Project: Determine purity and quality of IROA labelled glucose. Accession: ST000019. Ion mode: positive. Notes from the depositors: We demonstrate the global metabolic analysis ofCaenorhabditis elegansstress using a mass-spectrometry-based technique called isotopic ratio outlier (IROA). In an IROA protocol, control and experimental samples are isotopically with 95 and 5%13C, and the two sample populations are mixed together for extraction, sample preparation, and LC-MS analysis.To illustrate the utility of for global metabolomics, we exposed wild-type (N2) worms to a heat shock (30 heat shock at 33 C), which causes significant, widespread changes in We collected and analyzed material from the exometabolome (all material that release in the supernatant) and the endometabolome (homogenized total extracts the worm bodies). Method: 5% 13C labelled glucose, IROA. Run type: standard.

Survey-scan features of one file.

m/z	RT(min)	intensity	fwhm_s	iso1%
117.074	5.87	1.3e5	8	-
100.087	5.88	1.7e5	6	-
85.047	5.88	1.4e5	25	-
146.062	5.89	2.5e5	3	-
146.072	5.90	1.4e5	9	-
221.074	5.90	1.3e5	9	-
173.543	5.90	1.3e5	3	-
133.086	5.90	1.4e5	19	-
162.051	5.90	1.3e5	2	-
253.143	5.91	1.3e5	11	-
105.070	5.91	1.3e5	3	-
204.056	5.91	1.3e5	17	-
100.040	5.91	1.5e5	8	-
76.040	5.91	1.3e5	3	-
166.991	5.91	1.3e5	5	-
151.064	5.92	1.9e5	29	-
159.100	5.92	1.6e5	17	-
231.975	5.92	1.3e5	13	-
110.009	5.92	1.3e5	6	-
151.039	5.93	1.3e5	9	-
262.165	5.94	1.4e5	34	-
91.025	5.95	1.6e5	13	-
253.143	5.95	1.5e5	3	-
146.063	5.96	2.8e5	8	-
83.536	5.96	1.4e5	4	-
203.107	5.96	1.4e5	9	-
156.552	5.96	1.8e5	27	-
170.981	5.96	1.3e5	8	-
176.139	5.97	1.8e5	183	-
94.547	5.98	1.3e5	8	-
130.533	5.99	1.4e5	6	-
246.170	6.00	2.2e5	9	-
103.032	6.00	1.7e5	16	-
99.014	6.00	3.9e5	5	-
100.087	6.00	1.6e5	4	-
196.017	6.00	1.4e5	16	-
143.143	6.01	1.3e5	23	-
91.025	6.02	1.7e5	5	-
219.195	6.02	1.3e5	9	-
124.531	6.02	1.3e5	3	-
372.259	6.03	3.9e5	3	-
137.091	6.03	1.3e5	11	-
133.034	6.03	1.3e5	7	-
344.228	6.03	2.6e5	3	-
349.183	6.03	2.0e5	3	-
177.127	6.03	1.3e5	3	-
171.099	6.04	2.2e5	85	-
236.222	6.05	1.9e5	60	-
117.139	6.05	1.3e5	16	-
103.039	6.05	2.9e5	13	-
102.055	6.05	1.8e5	45	-
231.975	6.06	1.3e5	2	-
99.014	6.06	3.8e5	2	-
82.066	6.06	2.1e5	477	-
231.055	6.06	1.3e5	11	-
164.115	6.06	1.3e5	6	-
105.070	6.07	1.3e5	13	-
100.040	6.07	1.7e5	8	-
143.549	6.07	1.3e5	13	-
99.014	6.09	4.0e5	5	-
126.990	6.09	1.5e5	29	-
184.486	6.10	1.7e5	28	-
114.074	6.11	4.4e5	372	-
100.087	6.11	1.3e5	4	-
151.050	6.11	1.3e5	4	-
141.978	6.11	1.3e5	3	-
170.973	6.11	1.3e5	6	-
146.063	6.12	3.0e5	6	-
133.086	6.12	1.3e5	7	-
169.086	6.13	1.4e5	14	-
372.101	6.13	1.4e5	2	-
180.068	6.13	1.3e5	27	-
140.115	6.13	1.4e5	17	-
186.076	6.13	1.4e5	5	-
94.547	6.14	1.5e5	2	-
138.995	6.14	1.4e5	3	-
233.966	6.16	1.3e5	10	-
254.071	6.16	1.5e5	13	-
238.201	6.18	4.1e5	5	-
149.071	6.18	2.7e5	3	-
100.087	6.18	1.4e5	3	-
169.086	6.19	1.3e5	8	-
99.014	6.19	4.0e5	3	-
215.125	6.19	1.4e5	3	-
151.064	6.21	1.8e5	9	-
159.100	6.21	1.3e5	6	-
100.040	6.22	1.4e5	3	-
94.547	6.22	1.4e5	6	-
126.990	6.22	1.3e5	1	-
99.014	6.22	4.0e5	5	-
129.055	6.23	6.2e5	20	-
277.180	6.23	1.4e5	10	-
212.111	6.23	1.4e5	23	-
112.076	6.23	1.4e5	52	-
146.063	6.23	2.9e5	14	-
100.040	6.25	1.6e5	8	-
88.024	6.25	2.9e5	10	-
77.999	6.25	2.3e5	42	-
166.061	6.25	1.6e5	22	-
173.543	6.25	1.5e5	15	-
88.079	6.25	1.3e5	4	-
151.089	6.26	1.5e5	1	-
83.536	6.26	1.3e5	6	-
130.533	6.26	1.3e5	7	-
91.025	6.26	1.6e5	3	-
85.047	6.26	1.3e5	9	-
215.125	6.27	1.4e5	1	-
138.995	6.28	1.3e5	12	-
103.039	6.29	2.5e5	2	-
207.985	6.29	1.3e5	21	-
155.994	6.30	3.7e5	335	-
130.533	6.30	1.4e5	2	-
137.091	6.30	1.3e5	2	-
125.108	6.30	1.3e5	14	-
99.014	6.31	4.1e5	3	-
91.025	6.31	1.5e5	8	-
151.089	6.32	1.4e5	5	-
102.038	6.32	1.3e5	24	-
152.016	6.32	1.3e5	3	-
128.071	6.32	1.3e5	6	-
185.023	6.33	1.3e5	24	-
151.065	6.34	1.6e5	8	-
112.112	6.34	1.5e5	117	-
249.185	6.35	1.5e5	112	-
118.065	6.35	1.5e5	9	-
253.143	6.35	1.4e5	69	-
112.121	6.35	1.3e5	10	-
143.070	6.35	1.5e5	60	-
156.973	6.35	1.4e5	13	-
205.143	6.35	1.3e5	2	-
186.076	6.35	1.3e5	11	-
123.035	6.36	1.4e5	6	-
144.043	6.37	1.4e5	3	-
146.961	6.37	1.3e5	12	-
105.070	6.37	1.3e5	19	-
388.254	6.38	2.6e5	4	-
193.100	6.38	1.4e5	19	-
151.050	6.38	1.3e5	2	-
103.039	6.38	3.0e5	13	-
416.285	6.38	2.9e5	3	-
233.967	6.38	1.3e5	12	-
129.055	6.39	6.4e5	10	-
216.138	6.39	6.3e5	4	-
100.040	6.39	1.3e5	7	-
99.014	6.40	4.5e5	4	-
393.210	6.40	1.7e5	3	-
152.115	6.40	1.6e5	16	-
277.180	6.40	1.5e5	7	-
137.091	6.40	1.3e5	11	-
203.107	6.40	1.3e5	7	-
146.062	6.40	2.2e5	1	-
167.143	6.41	1.3e5	6	-
143.143	6.41	1.3e5	11	-
205.144	6.42	1.5e5	2	-
221.074	6.42	1.5e5	35	-
246.170	6.42	1.3e5	8	-
227.086	6.43	1.9e5	132	-
146.062	6.43	2.7e5	3	-
165.086	6.43	1.6e5	54	-
254.071	6.43	1.3e5	8	-
114.128	6.44	1.3e5	5	-
159.100	6.45	1.4e5	11	-
177.014	6.45	5.2e5	264	-
150.037	6.47	1.3e5	17	-
146.062	6.48	2.6e5	2	-
99.014	6.49	4.4e5	8	-
100.040	6.49	1.4e5	2	-
100.087	6.49	1.8e5	27	-
184.486	6.49	1.7e5	24	-
180.068	6.49	1.6e5	20	-
236.113	6.50	1.3e5	5	-
91.025	6.51	1.3e5	3	-
103.039	6.53	2.6e5	6	-
94.547	6.53	1.5e5	14	-
186.076	6.53	1.3e5	6	-
146.062	6.53	2.1e5	2	-
186.009	6.53	1.7e5	197	-
88.024	6.55	2.2e5	23	-
171.174	6.55	1.4e5	33	-
130.522	6.55	1.3e5	6	-
100.040	6.56	1.5e5	3	-
144.043	6.56	1.4e5	10	-
99.014	6.57	3.9e5	2	-
207.985	6.58	1.4e5	5	-
236.113	6.58	1.3e5	4	-
99.014	6.58	3.6e5	3	-
151.089	6.58	1.3e5	4	-
113.035	6.59	1.9e5	222	-
212.111	6.59	1.6e5	34	-
194.111	6.59	1.4e5	8	-
225.047	6.59	1.3e5	5	-
264.253	6.61	1.8e5	177	-
100.039	6.61	1.3e5	4	-
129.055	6.61	5.9e5	7	-
146.063	6.61	2.9e5	5	-
116.053	6.61	1.5e5	72	-
91.025	6.61	1.4e5	6	-
199.206	6.61	1.3e5	12	-
166.991	6.62	1.3e5	2	-
185.075	6.63	1.3e5	19	-
123.064	6.63	1.6e5	14	-
144.043	6.63	1.5e5	64	-
254.071	6.64	1.5e5	20	-
217.159	6.64	1.5e5	16	-
166.018	6.64	1.4e5	4	-
146.072	6.65	1.3e5	40	-
179.040	6.65	1.4e5	1	-
146.063	6.66	2.7e5	4	-
196.008	6.66	2.5e5	205	-
112.076	6.66	1.3e5	10	-
268.212	6.68	2.7e5	7	-
240.181	6.68	2.3e5	10	-
140.115	6.68	1.5e5	92	-
91.025	6.68	1.5e5	5	-
432.281	6.69	1.9e5	3	-
88.510	6.69	1.3e5	7	-
146.062	6.70	2.4e5	1	-
460.312	6.70	1.9e5	3	-
136.105	6.70	1.4e5	21	-
131.044	6.72	1.3e5	16	-
183.138	6.72	1.3e5	3	-
151.050	6.73	1.4e5	5	-
164.067	6.73	1.3e5	9	-
128.043	6.74	1.5e5	29	-
90.009	6.74	1.5e5	13	-
169.086	6.74	1.5e5	17	-
185.023	6.74	1.5e5	14	-
153.994	6.74	1.3e5	9	-
99.014	6.76	4.1e5	11	-
158.986	6.76	1.8e5	218	-
203.107	6.76	1.3e5	7	-
129.055	6.77	6.0e5	6	-
146.063	6.77	2.5e5	6	-
88.023	6.77	2.1e5	32	-
152.016	6.77	1.6e5	47	-
117.139	6.77	1.4e5	73	-
125.108	6.77	1.4e5	28	-
177.055	6.77	2.0e5	178	-
167.143	6.77	1.6e5	19	-
236.222	6.77	1.5e5	5	-
100.040	6.77	1.5e5	8	-
151.065	6.77	1.3e5	9	-
129.979	6.77	1.3e5	7	-
181.122	6.78	1.4e5	21	-
186.076	6.78	1.3e5	9	-
94.547	6.78	2.3e5	11	-
145.069	6.79	1.7e5	90	-
170.981	6.79	1.5e5	6	-
171.174	6.80	1.5e5	5	-
136.039	6.81	1.4e5	2	-
233.186	6.82	2.1e5	8	-
188.128	6.82	2.0e5	7	-
166.991	6.82	1.4e5	10	-
100.040	6.82	1.3e5	6	-
199.206	6.82	1.3e5	9	-
170.118	6.82	3.1e5	7	-
231.055	6.82	1.5e5	48	-
91.025	6.82	1.3e5	6	-
154.061	6.85	1.3e5	14	-
146.063	6.86	2.6e5	7	-
233.966	6.86	1.3e5	17	-
171.006	6.86	1.3e5	6	-
173.543	6.86	1.7e5	14	-
151.089	6.87	1.4e5	4	-
152.947	6.87	1.3e5	2	-
115.522	6.88	1.4e5	6	-
99.014	6.88	4.5e5	6	-
191.164	6.88	1.4e5	17	-
83.536	6.88	1.4e5	5	-
117.037	6.88	1.3e5	15	-
146.072	6.89	1.3e5	17	-
166.061	6.90	1.4e5	31	-
105.070	6.90	1.4e5	9	-
136.112	6.90	1.4e5	10	-
145.086	6.90	1.4e5	58	-
146.053	6.91	1.6e5	29	-
172.170	6.91	1.3e5	6	-
129.055	6.93	5.8e5	4	-
166.991	6.93	1.4e5	3	-
129.979	6.94	1.3e5	5	-
100.087	6.94	1.7e5	16	-
114.965	6.94	1.3e5	3	-
151.089	6.95	1.4e5	3	-
100.040	6.95	1.3e5	5	-
99.014	6.96	3.8e5	2	-
476.307	6.96	1.6e5	3	-
163.097	6.96	1.5e5	107	-
143.549	6.97	1.5e5	15	-
504.338	6.97	1.4e5	2	-
146.062	6.98	2.7e5	5	-
214.004	6.99	6.2e5	259	-
173.543	6.99	1.5e5	25	-
185.023	6.99	1.3e5	8	-
217.159	6.99	1.4e5	45	-
199.206	6.99	1.3e5	19	-
111.522	7.00	3.0e5	53	-
137.091	7.00	1.3e5	16	-
186.076	7.00	1.3e5	15	-
99.014	7.01	3.9e5	8	-
112.520	7.01	1.3e5	9	-
88.113	7.01	1.3e5	20	-
146.063	7.02	2.4e5	4	-
185.190	7.02	1.4e5	18	-
156.552	7.03	1.6e5	11	-
110.009	7.03	1.3e5	3	-
236.113	7.04	1.3e5	16	-
103.039	7.04	2.2e5	3	-
262.165	7.04	1.3e5	7	-
181.122	7.05	1.3e5	15	-
146.063	7.06	2.6e5	13	-
153.994	7.06	1.4e5	14	-
231.055	7.06	1.3e5	6	-
91.028	7.07	7.4e5	83	-
176.073	7.07	1.7e5	222	-
195.138	7.08	1.4e5	9	-
165.086	7.08	1.3e5	6	-
152.947	7.08	1.3e5	4	-
137.091	7.08	1.3e5	2	-
129.055	7.08	5.8e5	12	-
138.995	7.09	1.6e5	25	-
218.139	7.09	1.3e5	3	-
213.149	7.10	1.3e5	3	-
151.064	7.10	2.8e5	81	-
128.043	7.11	1.3e5	34	-
211.169	7.12	1.3e5	7	-
191.164	7.12	1.3e5	10	-
115.522	7.12	1.4e5	3	-
142.098	7.12	1.3e5	31	-
146.072	7.12	1.3e5	15	-
312.238	7.15	6.7e5	4	-
129.055	7.15	5.6e5	2	-
284.207	7.15	5.1e5	4	-
163.060	7.15	1.6e5	29	-
289.162	7.16	2.1e5	3	-
191.062	7.16	1.3e5	2	-
113.108	7.16	2.7e5	317	-
103.039	7.16	2.6e5	12	-
135.081	7.17	7.6e5	107	-
165.055	7.17	1.9e5	95	-
143.070	7.17	1.6e5	38	-
123.049	7.18	9.7e5	80	-
99.014	7.18	4.1e5	5	-
88.024	7.18	1.8e5	15	-
175.096	7.18	1.8e5	10	-
129.055	7.19	5.7e5	2	-
157.086	7.19	1.7e5	5	-
197.993	7.20	1.5e5	48	-
125.964	7.20	1.4e5	18	-
100.040	7.21	1.6e5	14	-
102.038	7.21	1.4e5	9	-
117.960	7.21	1.3e5	4	-
186.076	7.21	1.3e5	10	-
172.133	7.22	5.5e5	13	-
194.115	7.22	4.2e5	10	-
254.071	7.22	1.6e5	70	-
169.086	7.22	1.4e5	31	-
217.191	7.22	5.8e5	11	-
520.333	7.22	1.6e5	2	-
212.111	7.22	1.4e5	20	-
180.068	7.22	1.4e5	23	-
99.014	7.23	4.0e5	4	-
112.520	7.23	1.3e5	6	-
253.143	7.24	1.5e5	4	-
115.522	7.25	1.5e5	21	-
136.112	7.25	1.4e5	17	-
129.055	7.26	5.5e5	5	-
105.034	7.28	1.4e5	6	-
163.097	7.28	1.4e5	9	-
99.014	7.29	3.9e5	5	-
129.055	7.29	5.7e5	9	-
151.065	7.30	1.5e5	8	-
227.164	7.31	1.4e5	7	-
177.091	7.31	1.4e5	35	-
101.071	7.32	3.5e5	293	-
114.055	7.32	1.4e5	7	-
233.967	7.32	1.3e5	38	-
169.998	7.32	1.3e5	8	-
90.009	7.33	1.6e5	12	-
236.113	7.33	1.5e5	9	-
277.180	7.34	1.6e5	48	-
146.063	7.34	2.9e5	6	-
191.164	7.34	1.5e5	13	-
83.050	7.34	1.5e5	34	-
231.055	7.34	1.3e5	7	-
102.038	7.35	1.5e5	10	-
100.040	7.35	1.5e5	18	-
73.532	7.35	1.5e5	4	-
249.185	7.36	1.4e5	28	-
185.190	7.39	1.5e5	21	-
186.076	7.39	1.5e5	34	-
91.505	7.39	1.4e5	2	-
110.009	7.39	1.4e5	3	-
151.050	7.40	1.4e5	3	-
88.510	7.40	1.3e5	4	-
250.178	7.41	3.8e5	106	-
184.486	7.41	1.6e5	73	-
299.126	7.41	1.6e5	243	-
111.985	7.42	1.4e5	3	-
91.025	7.43	1.3e5	9	-
146.053	7.43	1.3e5	17	-
